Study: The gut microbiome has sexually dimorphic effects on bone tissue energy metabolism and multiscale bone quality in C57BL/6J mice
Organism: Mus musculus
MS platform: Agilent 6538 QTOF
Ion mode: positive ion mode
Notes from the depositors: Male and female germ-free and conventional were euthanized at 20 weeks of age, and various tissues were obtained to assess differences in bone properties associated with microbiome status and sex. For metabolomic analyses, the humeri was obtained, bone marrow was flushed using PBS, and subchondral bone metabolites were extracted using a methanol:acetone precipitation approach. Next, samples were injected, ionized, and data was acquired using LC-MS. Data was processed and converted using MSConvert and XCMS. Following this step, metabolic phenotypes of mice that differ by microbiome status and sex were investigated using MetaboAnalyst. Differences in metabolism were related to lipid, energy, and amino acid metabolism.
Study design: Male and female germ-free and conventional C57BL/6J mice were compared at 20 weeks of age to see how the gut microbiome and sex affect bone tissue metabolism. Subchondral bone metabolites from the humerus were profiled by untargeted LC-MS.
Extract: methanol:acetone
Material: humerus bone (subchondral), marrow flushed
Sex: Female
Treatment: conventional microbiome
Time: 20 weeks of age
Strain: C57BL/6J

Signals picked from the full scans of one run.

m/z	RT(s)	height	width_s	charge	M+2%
284.179	86	1.6e4	26	-	-
287.053	86	1.3e4	7	-	-
750.525	87	1.6e4	11	-	-
347.164	87	1.5e4	10	-	-
868.586	89	6.6e4	22	1	-
289.036	89	3.6e4	25	-	-
421.196	89	1.9e4	10	-	-
174.010	89	1.5e4	15	-	-
737.510	90	1.7e5	7	-	-
840.558	90	5.1e4	18	-	-
173.076	90	3.7e4	26	-	-
861.487	90	3.7e4	18	1	-
195.117	90	1.4e4	15	-	-
713.437	91	8.0e5	11	1	10
708.476	91	3.8e5	12	1	12
729.410	91	1.9e5	12	1	15
319.169	91	3.3e4	16	-	-
727.449	91	1.7e4	7	-	-
337.123	91	9.3e3	8	-	-
660.478	93	4.1e4	14	-	-
681.413	93	1.5e4	10	-	-
689.517	93	1.4e4	12	-	-
665.439	94	7.1e4	7	-	-
217.097	95	9.6e5	20	1	-
363.155	95	2.8e4	34	-	-
391.188	95	1.3e4	16	-	-
820.592	95	1.1e4	15	-	-
363.189	95	1.0e4	14	-	-
465.222	97	1.5e4	16	-	-
792.553	97	1.3e4	22	-	-
120.101	97	8.5e3	5	-	-
771.478	98	1.6e4	14	-	-
794.551	98	8.5e3	7	-	-
773.431	100	1.2e5	19	1	17
757.458	101	6.9e5	14	1	10
752.509	101	2.5e5	15	1	14
825.451	101	9.8e3	7	-	-
725.433	102	1.4e4	14	-	-
705.508	102	1.3e4	14	-	-
733.540	102	9.5e3	11	-	-
710.468	104	2.9e4	11	-	-
913.618	104	6.5e3	8	-	-
884.586	105	1.6e4	34	-	-
435.215	105	1.1e4	14	-	-
905.510	105	1.1e4	20	-	-
509.252	106	1.4e4	20	-	-
219.106	108	1.4e4	26	-	-
120.097	108	1.2e4	7	-	-
112.072	109	1.3e4	26	-	-
796.533	110	1.1e5	20	1	18
815.500	110	1.5e4	18	-	-
819.467	110	1.2e4	19	-	-
801.487	112	5.0e5	14	1	12
170.114	112	1.0e4	22	-	-
270.975	112	1.0e4	29	-	-
294.932	112	9.9e3	25	-	-
836.581	112	7.7e3	12	-	-
825.571	113	3.5e4	8	1	-
135.001	113	2.0e4	46	-	-
769.461	113	9.3e3	23	-	-
749.535	113	8.8e3	14	-	-
869.476	113	8.0e3	5	-	-
277.100	113	7.0e3	7	-	-
753.492	115	8.5e4	11	1	11
114.088	115	7.9e3	10	-	-
429.163	115	6.8e3	7	-	-
160.127	115	6.4e3	16	-	-
102.088	116	8.9e4	94	1	-
123.054	116	8.0e4	12	-	-
239.142	116	5.0e4	18	-	-
197.001	116	5.0e4	19	-	-
407.182	116	2.9e4	25	-	-
203.011	116	2.1e4	34	-	-
777.566	116	8.4e3	7	-	-
864.614	116	7.5e3	8	-	-
138.101	117	8.6e4	35	-	-
284.203	117	4.9e4	16	-	-
218.982	117	3.3e4	19	-	-
912.611	117	1.2e4	42	1	-
354.958	117	9.7e3	12	-	-
479.241	117	9.5e3	11	-	-
240.149	117	7.6e3	5	-	-
286.971	119	1.1e4	15	-	-
261.409	119	8.6e3	8	-	-
841.549	120	3.5e4	37	-	-
869.591	120	2.4e4	12	1	-
553.275	120	1.1e4	19	-	-
820.592	120	9.2e3	12	-	-
859.529	121	1.4e4	14	-	-
139.104	121	9.2e3	11	-	-
845.516	123	3.4e5	12	1	13
434.250	123	5.9e4	10	2	-
475.799	123	8.5e3	8	-	-
261.128	124	2.3e6	20	1	2
124.082	124	8.4e5	7	-	-
153.039	124	1.4e4	25	-	-
152.102	124	1.4e4	49	-	-
797.515	125	8.1e4	12	1	12
410.255	125	1.8e4	7	-	-
362.924	125	8.7e3	19	-	-
328.230	127	2.4e4	16	-	-
283.172	127	1.6e4	16	-	-
451.212	127	1.5e4	25	-	-
463.274	131	9.9e3	10	-	-
123.154	131	9.2e3	11	-	-
597.302	131	6.9e3	14	-	-
130.155	132	3.8e4	44	-	-
903.555	132	1.1e4	11	-	-
104.289	132	9.2e3	11	-	-
106.112	132	8.9e3	11	-	-
230.245	132	8.4e3	19	-	-
889.538	134	1.9e5	12	1	14
456.264	134	1.6e5	12	2	-
203.046	134	1.3e4	19	-	-
104.990	134	1.3e4	16	-	-
104.275	134	1.0e4	11	-	-
685.833	134	7.7e3	10	-	-
617.850	134	7.4e3	7	-	-
889.798	134	7.3e3	29	-	-
260.925	134	6.2e3	7	-	-
104.300	135	9.2e3	18	-	-
305.154	136	1.3e6	18	1	2
432.267	136	6.2e4	12	2	-
841.536	136	5.6e4	14	1	-
104.396	138	6.6e3	11	-	-
120.101	139	4.3e4	89	-	-
137.106	139	2.7e4	104	-	-
226.948	142	9.0e4	44	-	-
158.959	142	2.9e4	56	-	-
372.252	142	2.1e4	15	-	-
583.873	142	1.1e4	27	-	-
344.222	142	9.6e3	12	-	-
719.843	142	8.3e3	20	-	-
351.180	143	2.7e4	16	-	-
485.282	143	1.9e4	11	2	-
216.918	143	1.3e4	44	-	-
495.231	143	1.2e4	16	-	-
430.908	143	1.1e4	38	-	-
515.882	143	1.1e4	40	-	-
349.306	143	9.2e3	12	-	-
736.831	143	8.6e3	29	-	-
651.855	143	8.3e3	30	-	-
787.831	143	7.2e3	7	-	-
940.790	143	6.5e3	11	-	-
478.275	144	2.0e5	12	2	-
350.184	144	1.4e5	16	-	-
933.562	144	6.8e4	16	1	17
929.592	144	1.7e4	29	1	-
447.894	144	1.5e4	29	-	-
379.913	144	1.0e4	33	-	-
804.819	144	8.6e3	27	-	-
872.804	144	7.7e3	22	-	-
475.799	146	1.5e4	11	-	-
212.140	146	1.4e4	94	-	-
668.844	146	9.2e3	33	-	-
957.783	146	7.1e3	15	-	-
349.176	147	9.9e5	16	-	-
885.566	147	3.0e4	31	1	-
600.860	147	1.2e4	33	-	-
753.826	147	9.9e3	29	-	-
821.808	147	8.1e3	18	-	-
311.923	147	7.1e3	22	-	-
454.276	149	9.7e4	16	2	-
243.936	149	6.3e4	35	-	-
327.197	149	1.5e4	16	-	-
260.925	149	1.2e4	14	-	-
617.850	149	1.2e4	16	-	-
532.877	149	1.1e4	33	-	-
396.904	149	1.1e4	29	-	-
226.152	149	1.0e4	112	-	-
413.891	149	9.2e3	10	-	-
702.831	149	9.1e3	12	-	-
634.839	149	9.1e3	11	-	-
855.792	149	7.1e3	7	-	-
104.104	150	3.7e6	84	1	-
107.965	150	9.0e4	35	-	-
138.122	150	3.1e4	113	-	-
464.885	150	1.5e4	33	-	-
365.153	150	1.4e4	14	-	-
549.861	150	1.2e4	15	-	-
481.879	150	1.2e4	12	-	-
175.952	150	1.2e4	29	-	-
345.902	150	8.9e3	7	-	-
838.804	150	8.4e3	12	-	-
906.788	150	7.9e3	10	-	-
566.855	150	7.4e3	10	-	-
104.396	150	7.0e3	10	-	-
923.780	150	6.7e3	5	-	-
123.088	151	6.4e5	57	-	-
685.842	151	9.4e3	22	-	-
172.130	151	9.2e3	52	-	-
104.371	151	8.1e3	35	-	-
104.321	153	9.4e3	15	-	-
104.431	153	6.8e3	8	-	-
194.161	154	7.0e3	19	-	-
507.300	155	2.4e4	16	2	-
539.262	155	7.9e3	20	-	-
500.290	157	1.6e5	11	2	-
977.594	157	2.0e4	30	1	-
192.121	157	7.9e3	15	-	-
